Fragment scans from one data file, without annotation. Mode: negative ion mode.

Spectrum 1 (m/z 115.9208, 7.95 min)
115.9208; 100 | 99.9258; 33

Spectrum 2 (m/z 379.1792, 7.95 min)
379.1793; 37 | 186.9706; 19 | 118.9269; 3 | 117.9287; 11 | 116.9286; 100 | 114.9341; 5

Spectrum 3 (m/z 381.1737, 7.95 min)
381.1737; 100 | 379.1793; 5 | 186.9706; 3 | 145.9236; 1 | 144.9235; 8 | 117.9287; 2 | 116.9286; 14 | 116.9210; 2 | 115.9208; 21 | 113.9263; 1

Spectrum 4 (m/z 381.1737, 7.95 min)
381.1738; 100 | 369.1732; 1 | 351.1627; 1 | 337.1843; 1 | 202.0788; 1 | 116.9285; 23 | 115.9206; 7 | 100.9335; 2 | 99.9257; 14

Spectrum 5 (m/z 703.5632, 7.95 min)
635.4492; 100 | 200.1739; 38 | 199.1705; 75

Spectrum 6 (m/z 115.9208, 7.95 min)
115.9208; 100 | 113.9263; 4

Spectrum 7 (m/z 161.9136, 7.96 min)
161.9136; 21 | 115.9208; 100

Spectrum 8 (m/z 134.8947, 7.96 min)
134.8948; 100 | 99.9258; 4

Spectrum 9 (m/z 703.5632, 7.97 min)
703.5634; 16 | 137.8919; 4 | 136.8917; 30 | 135.8948; 11 | 134.8947; 100 | 132.9003; 4

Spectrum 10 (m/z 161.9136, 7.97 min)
161.9137; 100 | 115.9208; 96

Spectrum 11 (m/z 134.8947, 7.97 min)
134.8947; 100 | 132.9002; 5

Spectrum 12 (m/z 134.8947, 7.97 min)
134.9390; 1 | 134.9218; 1 | 134.9163; 1 | 134.8949; 100 | 134.8670; 1
